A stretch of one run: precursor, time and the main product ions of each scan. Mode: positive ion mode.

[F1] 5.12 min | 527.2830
Major: 145.110 151.083 189.092 195.100 201.160 245.146 247.132 261.107 279.152 293.143 314.684 337.104 408.276 435.084 435.657 467.294 482.155 491.292 501.938 506.286 525.252 527.281.

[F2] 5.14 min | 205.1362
Major: 143.074 178.118 195.045.

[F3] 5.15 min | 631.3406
Major: 153.086 205.054 264.038 293.204 305.174 307.170 315.196 324.120 335.234 358.233 363.143 363.216 393.678 411.040 426.233 469.250 491.297 505.310 589.096 607.219 613.379 629.255.

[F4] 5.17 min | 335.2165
Major: 333.169 335.219. Minor: 123.041 123.065 191.197 198.131 225.102 225.132 227.041 227.191 255.270 259.081 269.990 277.143 283.237 291.105 292.053 316.285 317.221 324.715 326.166 333.204.

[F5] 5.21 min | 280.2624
Major: 137.096 144.973 205.157 208.121 217.161 230.107 232.041 236.173 237.859 262.256 263.243 278.173 278.248 280.263. Minor: 106.066 107.083 173.132 191.032 193.082 248.140 256.066 260.075.

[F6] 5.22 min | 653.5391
Major: 151.075 179.872 193.990 227.128 279.148 284.175 309.084 316.288 337.086 337.201 338.267 351.081 365.132 406.223 416.993 567.065 609.368 633.300 644.165 650.876 651.290 651.383.

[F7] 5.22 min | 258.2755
Major: 93.964 115.078 221.856 227.110 241.031 256.266 258.277.

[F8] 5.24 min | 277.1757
Major: 99.988 119.080 125.007 149.108 215.113 235.104 248.109 258.179 275.203 277.178. Minor: 193.969 207.160 261.049.

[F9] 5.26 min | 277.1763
Major: 94.923 151.146 158.955 247.169 256.113 267.201 275.119 277.179. Minor: 89.044 102.915 121.064 122.917 212.923 225.102 257.150 259.129 260.126.

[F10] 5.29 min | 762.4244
Major: 171.137 245.136 257.124 317.291 331.127 415.222 440.214 527.310 571.471 674.298 695.870 696.385 738.880 745.512 758.354 758.442 758.705 759.324 760.426 760.468 762.414. Minor: 245.080.

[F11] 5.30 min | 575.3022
Major: 105.869 162.097 227.128 227.182 239.128 261.107 351.188 369.205 370.202 387.200 397.230 401.221 402.227 415.230 539.289 540.287 544.301 556.357 557.295 559.297 573.262 573.298.

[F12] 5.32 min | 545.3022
Major: 123.076 137.098 157.103 201.123 221.086 267.155 307.204 331.917 360.165 407.207 489.900 491.240 498.479 499.001 501.323 509.992 519.279 535.211 538.619 542.385 543.297 543.605.

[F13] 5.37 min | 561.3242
Major: 97.101 140.083 165.091 211.141 227.126 233.082 246.141 278.175 313.188 355.225 356.217 369.217 373.223 374.218 387.239 415.240 416.245 483.244 525.305 543.311 544.325 559.315.

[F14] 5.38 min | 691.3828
Major: 309.102 411.326 425.210 691.378 691.385. Minor: 205.131 213.086 227.119 240.055 331.178 337.108 351.205 363.140 373.199 380.210 444.287 456.196 467.277 521.227 605.637 659.374 663.361.

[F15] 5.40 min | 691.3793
Major: 109.066 109.095 143.997 203.141 231.102 249.110 253.151 271.018 315.108 320.251 350.206 371.233 376.146 487.342 490.103 507.322 582.151 601.285 617.290 671.373 676.855 689.413.

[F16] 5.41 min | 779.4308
Major: 779.438. Minor: 139.075 243.140 323.923 363.224 377.224 385.190 398.356 415.227 438.142 485.023 524.413 526.302 569.281 589.020 659.824 686.370 741.378 743.059 776.473 777.411 777.473.

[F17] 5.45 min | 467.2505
Major: 465.247 467.252. Minor: 171.142 184.887 191.192 207.132 227.128 230.147 239.239 261.136 271.165 279.201 286.266 288.158 316.158 330.110 357.119 369.192 411.149 425.235 456.770 465.273.

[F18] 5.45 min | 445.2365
Major: 425.728 443.257 445.238. Minor: 95.045 121.095 125.103 153.090 163.112 171.132 172.136 182.081 202.110 257.172 287.206 309.291 314.133 361.193 376.200 389.656 426.101 426.241 429.263.

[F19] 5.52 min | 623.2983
Major: 93.076 221.041 233.042 263.162 310.166 316.940 353.210 524.832 546.765 621.291 621.394 623.294. Minor: 92.107 227.122 277.216 295.188 319.137 325.282 332.189 486.250 531.253 621.143.

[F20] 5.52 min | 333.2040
Major: 107.050 119.095 136.086 188.023 207.063 209.003 239.165 240.780 277.213 291.166 295.194 300.150 312.143 315.214 315.270 316.125 331.190 331.217 333.204. Minor: 228.095 330.175 331.293.

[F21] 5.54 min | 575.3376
Major: 125.096 227.126 369.226 387.238 415.225 557.331. Minor: 107.089 109.097 153.091 171.103 184.125 228.132 247.175 293.170 370.232 379.186 388.237 410.934 417.265 539.313 540.330 558.332.

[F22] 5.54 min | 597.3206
Major: 595.340 597.321. Minor: 99.047 107.083 125.101 189.133 241.092 251.112 289.911 291.210 313.184 319.155 365.141 437.224 446.239 462.145 511.692 513.337 524.102 576.320 577.353 595.305.

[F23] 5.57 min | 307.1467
Major: 109.103 133.062 183.035 227.053 235.211 244.112 245.061 258.927 267.822 284.685 287.166 291.193 297.174 299.171 305.094 305.163 305.205 305.235 307.151. Minor: 218.189 231.087 283.039.

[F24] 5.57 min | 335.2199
Major: 178.912 282.139 293.214 294.180 325.142 328.117 333.156 333.209 333.678 335.220. Minor: 151.112 164.079 190.090 212.137 235.244 251.165 263.075 284.715 287.108 297.236 308.129 316.175.

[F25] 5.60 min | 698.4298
Major: 161.135 183.116 263.185 393.306 395.358 439.216 459.245 498.301 509.327 510.345 513.264 521.304 531.129 537.294 561.330 563.317 624.252 654.303 656.672 661.450 695.411 696.399.

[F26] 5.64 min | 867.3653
Major: 453.167 454.167. Minor: 99.910 120.089 151.078 184.073 240.080 244.140 278.912 305.184 351.298 363.135 431.752 437.202 445.218 450.711 452.263 452.311 452.384 455.166 456.164 726.226.

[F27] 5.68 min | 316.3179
Major: 95.965 149.063 231.108 256.260 269.267 300.293 304.878. Minor: 105.035 117.047 121.099 157.063 185.139 191.991 193.117 201.804 219.204 245.052 279.221 282.277 283.280 286.239 314.318.

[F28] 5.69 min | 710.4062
Major: 134.094 401.216 707.363 707.412 708.419 710.404. Minor: 127.074 131.085 151.038 177.054 199.169 245.142 329.174 333.205 467.178 467.242 479.282 667.699 691.399 696.357 707.316 707.922.

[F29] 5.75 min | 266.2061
Major: 266.205. Minor: 119.082 124.036 150.013 171.940 220.979 253.102.

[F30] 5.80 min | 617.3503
Major: 121.104 125.098 135.078 165.091 288.293 319.190 353.153 411.249 415.234 429.248 477.281 485.324 489.261 552.593 563.331 564.352 581.324 581.338 598.753 599.337 609.752 615.308.

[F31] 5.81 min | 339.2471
Major: 251.118 271.795 282.166 321.163 322.170 337.108 337.233 339.252. Minor: 141.091 145.105 154.933 156.157 184.209 189.130 205.123 225.150 305.236 323.261 325.189 329.008 330.150 337.197.

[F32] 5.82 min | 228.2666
Major: 228.269. Minor: 114.119 121.101 149.134 151.107 159.978 186.153 208.822 209.141 223.055 223.986.

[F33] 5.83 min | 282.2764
Major: 121.097 123.120 151.832 154.057 165.085 192.092 208.204 227.185 252.272 263.162 264.915 280.183.

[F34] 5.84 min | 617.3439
Major: 92.924 109.103 141.096 160.992 252.270 276.778 282.277 300.292 305.215 327.039 337.106 353.131 402.221 415.219 530.505 614.059. Minor: 197.010 227.128 229.193 267.060 379.232 443.175.

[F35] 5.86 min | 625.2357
Major: 311.125 337.103 338.105. Minor: 105.062 114.077 142.958 149.059 154.928 199.012 267.214 273.078 312.126 313.111 314.285 331.221 349.119 393.121 399.079 413.230 439.075 467.273 623.335.

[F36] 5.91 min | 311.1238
Major: 142.944 311.128. Minor: 125.092 143.942 149.061 163.105 174.108 193.087 195.139 196.180 207.086 215.175 247.210 258.115 267.185 291.197 293.218 295.191 295.903 296.290 309.161 309.214.

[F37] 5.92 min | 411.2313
Major: 119.095 278.165 386.238 409.199 411.234. Minor: 121.962 169.045 189.158 239.180 242.203 245.130 248.300 300.143 356.134 371.180 382.947 387.193 392.289 408.928 409.256 409.286 409.339.

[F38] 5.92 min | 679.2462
Major: 227.065 241.984 300.191 319.180 327.216 337.106 338.101 365.136 365.222 366.137 366.251 435.234 456.251 459.224 465.249 474.282 510.100 521.277 642.399 660.473 676.689 677.347.

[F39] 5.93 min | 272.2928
Major: 272.293. Minor: 146.042 157.086 158.967 160.091 176.974 180.144 183.022 202.228 202.979 217.196 237.963 270.312.

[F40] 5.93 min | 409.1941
Major: 135.078 138.920 189.166 298.122 334.216 367.034 367.137 377.235 407.207 407.248 409.199. Minor: 199.065 222.811 277.136 346.228 364.696 366.165 384.936 389.271 390.776.

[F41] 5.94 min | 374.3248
Major: 79.071 255.227 356.172 374.330. Minor: 93.070 109.105 125.138 164.960 198.249 229.052 240.015 256.225 265.165 267.149 277.083 281.173 299.161 350.697 355.139 356.311 370.171 372.241.

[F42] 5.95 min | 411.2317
Major: 411.235. Minor: 105.070 149.059 173.077 176.154 189.136 222.847 227.152 265.161 271.119 301.179 345.284 361.174 381.694 385.311 390.764 396.007 399.237 409.105 409.209 409.258 409.338.

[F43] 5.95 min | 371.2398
Major: 125.096 371.242. Minor: 115.142 148.137 152.050 189.106 205.066 228.131 259.286 261.106 261.216 277.116 281.180 310.706 311.130 321.163 326.086 333.165 348.182 354.251 362.669 369.256.

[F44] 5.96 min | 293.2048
Major: 99.043 133.092 149.059 180.093 191.183 193.040 208.130 215.174 223.135 282.159 291.196 293.207. Minor: 111.043 176.159 179.106 275.304.

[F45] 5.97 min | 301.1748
Major: 97.982 106.058 135.903 140.062 178.128 198.987 203.967 214.104 222.271 223.127 231.175 241.222 254.276 257.252 265.175 266.278 280.107 284.292 285.303 290.925 299.154 299.213.

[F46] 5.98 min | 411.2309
Major: 143.110 235.064 243.947 301.181 302.184 311.201 335.258 391.241 393.287 411.233. Minor: 171.908 185.088 254.206 270.127 287.055 305.028 317.146 339.213 400.798 408.304 409.198 409.302.

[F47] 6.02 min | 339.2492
Major: 337.104 339.247. Minor: 147.897 148.096 154.970 156.087 157.131 265.197 280.250 294.221 299.167 300.167 317.172 337.188 337.241.

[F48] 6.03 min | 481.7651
Major: 173.087 193.156 199.169 227.206 247.178 293.170 320.187 336.231 337.272 339.733 341.232 343.117 343.242 399.122 415.247 449.322 450.323 463.309 466.241 479.290 480.194 480.238.

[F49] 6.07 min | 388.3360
Major: 388.338. Minor: 95.010 135.071 142.827 156.889 211.167 226.919 268.984 269.246 269.778 270.250 270.285 279.152 279.198 316.197 333.170 347.181 355.181 358.347 369.670 386.257 386.336.

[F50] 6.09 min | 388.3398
Major: 108.093 269.247 352.198 386.316 388.345. Minor: 115.149 172.117 189.101 209.185 270.255 275.109 279.152 285.176 292.064 294.187 316.384 339.697 344.956 351.168 359.123 372.699 386.261.

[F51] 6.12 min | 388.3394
Major: 270.260 386.292 388.340. Minor: 100.068 127.105 182.968 200.111 209.044 227.128 246.141 255.257 255.891 269.248 299.065 321.206 341.136 345.203 351.257 358.391 364.149 367.679 370.263.

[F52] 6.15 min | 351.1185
Major: 351.117. Minor: 133.101 233.103 234.058 237.181 258.297 275.188 295.212 300.060 302.112 302.870 307.201 310.142 312.723 313.189 329.886 336.290 349.185 349.227.

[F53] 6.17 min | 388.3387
Major: 269.250 388.340. Minor: 84.104 99.868 123.116 149.056 161.042 227.984 230.168 246.016 252.903 255.871 270.252 272.028 285.882 313.910 326.342 347.225 364.662 386.233 386.268 386.313.

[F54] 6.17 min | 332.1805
Major: 103.092 105.031 149.061 165.080 204.129 212.236 221.157 246.906 253.122 259.239 272.143 272.336 273.161 303.136 312.167 313.209 330.200 332.184. Minor: 239.229 263.062 302.212 313.255.

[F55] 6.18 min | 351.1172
Major: 351.121. Minor: 149.093 229.208 253.204 273.266 320.667 328.307 329.394 329.838 331.289 335.203 335.268 339.718 349.246.

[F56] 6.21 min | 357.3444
Major: 148.959 154.817 280.153 291.183 295.821 296.292 297.296 304.163 355.282 357.346. Minor: 106.056 175.023 175.044 216.203 277.176 296.191 296.245 315.186 318.160 332.201 332.294 355.187.

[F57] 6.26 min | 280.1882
Major: 224.130 280.188. Minor: 93.074 104.042 107.847 110.099 111.112 150.093 185.792 194.079 195.088 203.870 237.178 238.891 278.158.

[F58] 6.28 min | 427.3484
Major: 308.294 427.352. Minor: 80.054 111.043 128.077 173.811 215.137 215.905 235.208 241.155 257.150 261.165 261.194 263.143 289.180 302.209 305.063 307.256 367.140 385.135 392.147 425.206.

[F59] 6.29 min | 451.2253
Major: 409.109 449.286 451.232. Minor: 131.083 177.024 193.035 206.102 249.148 284.884 288.246 319.219 325.142 338.205 339.198 348.157 355.151 389.185 414.351 429.185 448.378 449.226 449.333.

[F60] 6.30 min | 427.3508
Major: 287.189 308.289 309.293 367.147 401.707 425.220 427.352. Minor: 104.107 148.862 163.141 189.103 269.180 269.222 281.107 307.261 317.061 359.149 382.254 385.182 425.134 425.328 425.371.

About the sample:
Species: Homo sapiens
MS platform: maXis
Clinical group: healthy
Material: skin swab
Extract: ethanol-water (1:1)
Method: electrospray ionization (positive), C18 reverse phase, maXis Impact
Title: 3D molecular analysis of skin surface -man -Woman. MS/MS Data
